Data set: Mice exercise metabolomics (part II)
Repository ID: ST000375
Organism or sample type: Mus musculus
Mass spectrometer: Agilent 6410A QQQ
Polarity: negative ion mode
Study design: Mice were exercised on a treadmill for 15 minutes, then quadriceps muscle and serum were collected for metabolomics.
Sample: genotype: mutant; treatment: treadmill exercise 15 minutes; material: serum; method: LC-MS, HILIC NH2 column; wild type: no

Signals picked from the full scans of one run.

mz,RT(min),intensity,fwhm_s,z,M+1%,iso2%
283.268,26.05,1.3e3,27,-,-,-
162.841,26.05,9.2e2,8,-,-,-
174.960,26.06,2.6e3,19,-,-,-
397.869,26.10,1.2e3,54,-,-,-
274.886,26.10,1.2e3,40,-,-,-
380.909,26.10,8.7e2,9,-,-,-
157.127,26.11,1.3e3,37,-,-,-
248.981,26.13,1.5e3,13,-,-,-
285.105,26.13,1.2e3,21,-,-,-
230.923,26.13,8.7e2,21,-,-,-
396.869,26.15,3.1e3,73,-,-,-
176.049,26.15,1.6e3,37,-,-,-
162.845,26.15,1.1e3,4,-,-,-
156.949,26.15,1.1e3,29,-,-,-
439.877,26.15,8.5e2,17,-,-,-
191.023,26.16,1.1e3,16,-,-,-
338.901,26.18,1.6e3,37,-,-,-
211.936,26.18,7.8e2,21,-,-,-
234.926,26.20,3.2e3,34,-,-,-
474.846,26.20,1.6e3,35,1,42,32
198.957,26.20,1.1e3,21,-,-,-
212.934,26.20,8.2e2,12,-,-,-
174.959,26.23,2.3e3,13,-,-,-
155.949,26.23,1.5e3,19,-,-,-
209.940,26.25,1.5e3,21,-,-,-
276.935,26.25,1.2e3,14,-,-,-
257.821,26.25,9.7e2,10,-,-,-
255.236,26.26,2.8e3,44,-,-,-
306.082,26.26,1.5e3,55,-,-,-
442.872,26.26,8.9e2,41,-,-,-
398.868,26.26,8.1e2,23,-,-,-
289.912,26.28,8.2e2,10,-,-,-
313.913,26.30,1.5e3,41,-,-,-
196.909,26.30,1.3e3,49,-,-,-
157.130,26.30,9.8e2,6,-,-,-
331.924,26.30,9.6e2,8,-,-,-
199.809,26.30,8.4e2,13,-,-,-
193.058,26.31,8.9e2,38,-,-,-
257.826,26.35,9.5e2,8,-,-,-
310.905,26.36,1.9e3,17,-,-,-
395.871,26.36,1.1e3,41,-,-,-
332.921,26.38,1.9e3,77,-,-,-
209.937,26.40,1.7e3,43,-,-,-
285.101,26.40,1.2e3,16,-,-,-
370.873,26.43,8.6e2,52,-,-,-
143.111,26.43,8.5e2,39,-,-,-
518.853,26.43,8.2e2,31,-,-,-
233.054,26.45,8.2e2,7,-,-,-
197.811,26.46,1.7e3,34,-,-,-
440.876,26.46,1.6e3,66,1,29,-
325.028,26.46,9.1e2,5,-,-,-
292.893,26.48,2.5e3,17,-,-,-
306.080,26.48,8.7e2,25,-,-,-
160.846,26.50,1.3e3,35,-,-,-
318.888,26.50,8.3e2,16,-,-,-
162.842,26.51,1.4e3,11,-,-,-
380.909,26.51,8.6e2,16,-,-,-
136.941,26.53,3.4e3,90,-,-,-
261.060,26.53,1.9e3,9,-,-,-
272.888,26.53,1.2e3,5,-,-,-
297.825,26.53,1.1e3,13,-,-,-
257.928,26.55,2.3e3,17,-,-,-
337.902,26.55,1.7e3,11,-,-,-
255.826,26.55,1.3e3,9,-,-,-
260.922,26.55,1.2e3,34,-,-,-
209.069,26.55,8.5e2,27,-,-,-
289.914,26.55,8.4e2,9,-,-,-
352.857,26.55,8.2e2,20,-,-,-
211.935,26.55,7.9e2,11,-,-,-
283.268,26.58,1.1e3,9,-,-,-
274.882,26.58,1.0e3,17,-,-,-
330.923,26.60,3.4e3,102,-,-,-
119.035,26.60,2.2e3,38,-,-,-
313.917,26.60,1.3e3,22,-,-,-
380.915,26.60,8.3e2,19,-,-,-
982.015,26.61,2.5e3,425,-,-,-
186.979,26.61,1.1e3,22,-,-,-
221.849,26.61,9.0e2,5,-,-,-
335.912,26.63,1.5e3,6,-,-,-
470.259,26.63,8.1e2,20,-,-,-
259.929,26.65,1.8e3,14,-,-,-
194.913,26.65,1.4e3,15,-,-,-
311.916,26.65,1.3e3,14,-,-,-
209.072,26.65,9.1e2,9,-,-,-
193.062,26.65,8.0e2,12,-,-,-
276.940,26.66,1.3e3,14,-,-,-
299.826,26.68,1.3e3,23,-,-,-
233.931,26.70,3.3e3,12,-,-,-
310.909,26.70,1.8e3,15,-,-,-
214.919,26.70,1.6e3,38,-,-,-
272.887,26.70,1.0e3,8,-,-,-
192.076,26.70,8.4e2,9,-,-,-
219.852,26.73,1.6e3,9,-,-,-
488.285,26.73,1.0e3,6,-,-,-
116.968,26.73,8.7e2,35,-,-,-
529.294,26.73,8.5e2,32,-,-,-
209.941,26.75,2.1e3,12,-,-,-
208.080,26.75,1.3e3,14,-,-,-
186.982,26.75,9.5e2,12,-,-,-
174.067,26.76,9.4e2,9,-,-,-
329.930,26.76,8.5e2,10,-,-,-
257.931,26.78,2.1e3,14,-,-,-
156.955,26.78,1.4e3,9,-,-,-
337.906,26.78,1.3e3,15,-,-,-
174.963,26.80,2.7e3,9,-,-,-
173.964,26.80,2.7e3,15,-,-,-
255.830,26.80,2.4e3,16,-,-,-
287.919,26.80,2.2e3,10,-,-,-
197.814,26.80,2.2e3,12,-,-,-
261.064,26.80,1.9e3,15,-,-,-
253.027,26.80,1.1e3,7,-,-,-
274.888,26.80,9.3e2,13,-,-,-
503.283,26.81,1.9e3,17,-,-,-
194.918,26.81,1.5e3,7,-,-,-
515.288,26.81,8.9e2,11,-,-,-
257.825,26.83,2.3e3,12,-,-,-
160.848,26.83,1.2e3,5,-,-,-
59.019,26.83,1.0e3,28,-,-,-
292.898,26.85,2.8e3,32,-,-,-
297.829,26.85,1.9e3,17,-,-,-
195.817,26.85,1.4e3,10,-,-,-
449.293,26.85,1.2e3,10,-,-,-
477.269,26.85,1.1e3,10,1,32,-
211.938,26.85,9.8e2,10,-,-,-
199.810,26.85,9.8e2,11,-,-,-
177.046,26.85,9.4e2,23,-,-,-
289.915,26.85,8.5e2,8,-,-,-
517.290,26.85,8.3e2,8,-,-,-
255.239,26.86,3.8e3,20,-,-,-
487.289,26.86,3.3e3,7,-,-,-
433.302,26.86,2.2e3,10,-,-,-
196.910,26.86,1.5e3,11,-,-,-
997.013,26.86,1.2e3,50,-,-,-
290.912,26.86,9.4e2,9,-,-,-
230.992,26.86,8.1e2,6,-,-,-
489.284,26.88,1.9e3,53,-,-,-
477.276,26.91,1.1e3,11,-,-,-
136.947,26.93,3.1e3,6,-,-,-
155.958,26.93,1.5e3,6,-,-,-
174.966,26.95,2.4e3,6,-,-,-
119.027,26.95,2.1e3,6,-,-,-
430.982,26.95,1.2e3,9,-,-,-
160.853,26.95,1.2e3,6,-,-,-
447.279,26.95,9.7e2,26,-,-,-
486.264,26.95,8.9e2,19,-,-,-
390.264,26.95,8.5e2,23,-,-,-
176.058,26.96,2.1e3,6,-,-,-
174.071,26.96,1.5e3,6,-,-,-
635.361,26.98,1.5e3,65,-,-,-
199.180,26.98,1.4e3,7,-,-,-
463.284,26.98,9.2e2,7,-,-,-
313.916,26.98,8.8e2,16,-,-,-
177.052,26.98,8.4e2,13,-,-,-
461.283,27.00,1.4e3,13,-,-,-
209.076,27.00,1.2e3,14,-,-,-
416.272,27.00,9.5e2,18,-,-,-
337.905,27.00,9.3e2,7,-,-,-
195.820,27.01,1.6e3,14,-,-,-
644.962,27.01,1.1e3,10,-,-,-
488.288,27.01,1.0e3,31,-,-,-
694.960,27.01,8.0e2,12,-,-,-
227.208,27.03,3.1e3,7,-,-,-
136.941,27.03,3.0e3,5,1,14,-
325.024,27.03,1.5e3,5,-,-,-
501.269,27.03,1.3e3,7,-,-,-
274.059,27.03,1.3e3,11,-,-,-
199.175,27.03,1.1e3,5,-,-,-
174.064,27.03,1.0e3,5,-,-,-
241.222,27.03,9.5e2,5,-,-,-
292.899,27.05,2.4e3,10,-,-,-
257.825,27.05,2.2e3,5,-,-,-
477.269,27.05,8.4e2,5,-,-,-
280.989,27.05,8.1e2,5,-,-,-
505.281,27.05,7.8e2,29,-,-,-
234.929,27.08,2.5e3,5,-,-,-
197.813,27.08,1.7e3,5,-,-,-
332.922,27.08,9.3e2,40,-,-,-
519.275,27.10,9.7e2,11,-,-,-
396.871,27.10,9.3e2,22,-,-,-
194.915,27.11,2.1e3,10,-,-,-
176.055,27.11,1.8e3,7,-,-,-
444.981,27.11,1.0e3,22,-,-,-
192.078,27.11,8.5e2,8,-,-,-
260.927,27.11,8.2e2,14,-,-,-
199.816,27.11,8.1e2,5,-,-,-
581.372,27.11,8.0e2,10,-,-,-
364.898,27.13,2.3e3,12,-,-,-
261.062,27.13,2.0e3,21,-,-,-
214.922,27.13,1.5e3,13,-,-,-
134.905,27.13,1.5e3,7,-,-,-
257.932,27.13,1.3e3,16,-,-,-
174.069,27.13,1.1e3,7,-,-,-
211.942,27.13,1.0e3,8,-,-,-
259.823,27.13,9.9e2,21,-,-,-
249.982,27.13,9.4e2,11,-,-,-
470.260,27.13,9.0e2,65,-,-,-
341.041,27.13,8.4e2,16,-,-,-
233.935,27.15,2.9e3,7,-,-,-
157.132,27.15,1.9e3,7,1,16,-
143.118,27.15,1.1e3,4,-,-,-
155.957,27.15,9.4e2,7,-,-,-
529.299,27.15,8.6e2,18,-,-,-
337.909,27.15,8.2e2,14,-,-,-
463.281,27.16,9.8e2,15,-,-,-
330.976,27.16,9.7e2,8,-,-,-
259.925,27.18,1.1e3,4,-,-,-
221.849,27.18,8.7e2,10,-,-,-
171.142,27.20,1.5e3,10,-,-,-
219.851,27.20,1.3e3,8,-,-,-
268.905,27.20,1.2e3,10,-,-,-
312.912,27.21,2.5e3,8,-,-,-
119.033,27.21,2.1e3,10,-,-,-
176.051,27.21,1.7e3,10,-,-,-
197.812,27.21,1.6e3,8,-,-,-
160.848,27.21,1.1e3,17,-,-,-
195.910,27.21,8.2e2,9,-,-,-
234.928,27.23,3.1e3,43,-,-,-
136.941,27.23,2.5e3,10,-,-,-
364.893,27.23,2.2e3,7,-,-,-
297.828,27.23,1.7e3,9,-,-,-
248.052,27.23,1.3e3,34,-,-,-
199.176,27.23,1.2e3,17,-,-,-
199.810,27.23,8.0e2,14,-,-,-
265.153,27.25,2.8e3,34,-,-,-
503.280,27.25,1.5e3,8,-,-,-
208.077,27.25,1.3e3,6,-,-,-
174.066,27.25,1.3e3,13,-,-,-
461.278,27.25,1.3e3,7,-,-,-
299.823,27.25,1.1e3,8,-,-,-
791.543,27.25,8.1e2,18,-,-,-
136.944,27.26,2.1e3,11,-,-,-
261.064,27.26,2.1e3,12,-,-,-
193.060,27.26,1.4e3,7,-,-,-
866.559,27.26,1.4e3,11,1,49,-
337.906,27.26,1.0e3,18,-,-,-
233.930,27.28,3.2e3,10,-,-,-
274.055,27.28,1.1e3,8,-,-,-
209.071,27.28,9.7e2,10,-,-,-
327.023,27.28,9.1e2,18,-,-,-
192.075,27.28,7.9e2,14,-,-,-
235.189,27.30,2.3e3,17,-,-,-
314.911,27.30,1.2e3,17,-,-,-
263.061,27.30,1.0e3,13,-,-,-
515.286,27.30,9.6e2,22,-,-,-
377.094,27.30,8.1e2,29,-,-,-
209.942,27.31,2.1e3,11,-,-,-
119.036,27.31,2.0e3,6,-,-,-
174.963,27.31,1.9e3,19,-,-,-
227.208,27.31,1.7e3,17,-,-,-
366.893,27.31,1.3e3,58,-,-,-
219.855,27.31,1.3e3,9,-,-,-
311.913,27.31,8.8e2,31,-,-,-
250.986,27.33,9.7e2,12,-,-,-
259.928,27.33,9.4e2,14,-,-,-
255.833,27.35,1.5e3,8,-,-,-
274.063,27.35,1.3e3,6,-,-,-
249.044,27.36,3.3e3,6,-,-,-
214.923,27.36,1.5e3,7,-,-,-
503.283,27.36,1.4e3,21,-,-,-
171.147,27.36,1.3e3,9,-,-,-
155.956,27.36,8.2e2,9,-,-,-
644.964,27.36,8.0e2,31,-,-,-
297.833,27.38,1.4e3,12,-,-,-
366.896,27.38,1.2e3,20,-,-,-
177.048,27.38,8.8e2,15,-,-,-
195.041,27.38,7.8e2,30,-,-,-
173.967,27.40,1.5e3,7,-,-,-
115.086,27.40,1.2e3,9,-,-,-
299.828,27.40,9.7e2,10,-,-,-
268.910,27.40,8.0e2,8,-,-,-
330.924,27.43,1.6e3,53,-,-,-
290.910,27.43,8.9e2,19,-,-,-
330.985,27.46,1.0e3,7,-,-,-
311.918,27.46,9.7e2,11,-,-,-
143.112,27.48,1.4e3,34,-,-,-
263.057,27.48,1.2e3,7,-,-,-
219.850,27.48,1.1e3,37,-,-,-
250.984,27.48,1.1e3,35,-,-,-
241.220,27.48,8.0e2,8,-,-,-
487.293,27.50,1.7e3,12,-,-,-
885.551,27.50,1.5e3,25,1,58,-
274.060,27.50,9.4e2,8,-,-,-
297.828,27.51,1.5e3,31,-,-,-
155.952,27.51,9.0e2,34,-,-,-
339.042,27.53,1.3e3,65,-,-,-
212.937,27.53,9.6e2,11,-,-,-
257.928,27.53,8.1e2,8,-,-,-
171.149,27.55,1.5e3,14,-,-,-
314.916,27.55,1.1e3,8,-,-,-
174.069,27.55,1.0e3,12,-,-,-
157.128,27.56,2.2e3,13,-,-,-
209.938,27.56,1.9e3,16,-,-,-
272.886,27.56,1.3e3,9,-,-,-
214.918,27.56,1.3e3,9,-,-,-
192.072,27.56,8.8e2,9,-,-,-
235.190,27.58,1.9e3,14,-,-,-
263.063,27.58,9.3e2,8,-,-,-
791.548,27.58,8.0e2,34,-,-,-
261.065,27.60,1.9e3,10,-,-,-
176.053,27.60,1.8e3,10,-,-,-
193.060,27.60,1.4e3,10,-,-,-
227.211,27.60,1.3e3,8,-,-,-
195.820,27.60,1.1e3,9,-,-,-
249.040,27.61,3.4e3,33,-,-,-
119.033,27.61,2.3e3,36,-,-,-
289.917,27.63,9.2e2,14,-,-,-
234.933,27.65,2.6e3,12,-,-,-
325.030,27.65,1.9e3,12,-,-,-
208.082,27.65,1.5e3,10,-,-,-
840.536,27.65,1.2e3,30,-,-,-
285.103,27.68,2.0e3,13,-,-,-
115.083,27.68,9.5e2,8,-,-,-
192.075,27.68,8.6e2,10,-,-,-
197.812,27.70,1.5e3,20,-,-,-
59.019,27.70,9.6e2,40,-,-,-
503.277,27.70,9.6e2,8,-,-,-
160.848,27.70,9.2e2,11,-,-,-
194.911,27.71,3.4e3,47,-,-,-
330.979,27.73,8.3e2,20,-,-,-
134.899,27.75,1.7e3,49,-,-,-
173.962,27.75,1.7e3,11,-,-,-
790.542,27.75,1.5e3,33,-,-,-
501.266,27.75,7.8e2,36,-,-,-
171.143,27.78,1.7e3,28,-,-,-
209.073,27.78,1.2e3,17,-,-,-
299.824,27.78,9.3e2,7,-,-,-
327.023,27.78,8.5e2,44,-,-,-
236.180,27.78,7.8e2,10,-,-,-
214.920,27.80,1.3e3,14,-,-,-
257.928,27.81,9.5e2,21,-,-,-
289.914,27.81,8.6e2,21,-,-,-
212.934,27.81,8.5e2,34,-,-,-
311.914,27.81,8.1e2,18,-,-,-
283.270,27.83,2.7e3,36,-,-,-
197.813,27.83,1.5e3,5,-,-,-
310.907,27.83,1.5e3,16,-,-,-
263.057,27.83,1.1e3,19,-,-,-
345.092,27.83,8.7e2,22,-,-,-
208.081,27.85,1.4e3,10,-,-,-
285.103,27.86,1.9e3,9,-,-,-
195.813,27.86,1.0e3,6,-,-,-
248.047,27.88,1.3e3,20,-,-,-
115.080,27.88,1.1e3,12,-,-,-
313.916,27.88,8.3e2,15,-,-,-
233.929,27.90,2.6e3,14,-,-,-
487.289,27.90,1.3e3,30,-,-,-
271.166,27.90,1.2e3,33,-,-,-
176.048,27.91,2.1e3,8,-,-,-
136.941,27.91,1.9e3,12,-,-,-
287.915,27.91,1.7e3,10,-,-,-
336.903,27.93,2.3e3,159,-,-,-
259.925,27.95,8.7e2,27,-,-,-
325.031,27.96,1.6e3,13,-,-,-
330.986,27.96,8.7e2,13,-,-,-
312.913,27.98,1.9e3,10,-,-,-
195.817,27.98,1.2e3,5,-,-,-
173.964,27.98,1.2e3,5,-,-,-
194.914,28.00,3.1e3,8,-,-,-
119.036,28.00,2.1e3,14,-,-,-
134.902,28.00,1.9e3,20,-,-,-
287.918,28.00,1.9e3,31,-,-,-
171.143,28.00,1.6e3,5,-,-,-
503.279,28.01,9.1e2,22,-,-,-
249.045,28.03,3.5e3,24,-,-,-
233.933,28.03,2.5e3,14,-,-,-
211.940,28.03,8.5e2,8,-,-,-
160.849,28.03,8.0e2,14,-,-,-
193.062,28.06,2.0e3,20,-,-,-
255.832,28.06,1.1e3,6,-,-,-
208.078,28.10,1.8e3,10,-,-,-
195.820,28.10,1.3e3,11,-,-,-
209.073,28.10,1.1e3,6,-,-,-
417.080,28.10,1.0e3,67,-,-,-
248.978,28.13,3.6e3,20,-,-,-
136.944,28.13,1.8e3,24,-,-,-
235.188,28.13,1.7e3,24,-,-,-
199.175,28.13,1.3e3,9,-,-,-
177.048,28.13,1.1e3,16,-,-,-
285.106,28.15,2.3e3,19,-,-,-
257.932,28.15,9.0e2,20,-,-,-
332.922,28.16,1.0e3,24,-,-,-
219.851,28.16,9.2e2,18,-,-,-
248.052,28.18,1.3e3,21,-,-,-
310.907,28.18,1.2e3,13,-,-,-
274.059,28.18,9.9e2,23,-,-,-
311.915,28.20,9.0e2,23,-,-,-
235.185,28.21,1.6e3,9,-,-,-
115.082,28.21,1.6e3,52,-,-,-
230.992,28.21,9.3e2,15,-,-,-
366.891,28.21,8.3e2,23,-,-,-
261.062,28.23,2.4e3,41,-,-,-
208.074,28.25,1.5e3,16,-,-,-
174.964,28.25,1.2e3,8,-,-,-
314.910,28.25,1.0e3,36,-,-,-
233.930,28.26,2.8e3,39,-,-,-
197.815,28.26,1.7e3,21,-,-,-
195.817,28.26,1.3e3,9,-,-,-
444.974,28.26,9.0e2,14,-,-,-
192.075,28.26,8.8e2,19,-,-,-
129.097,28.26,8.2e2,30,-,-,-
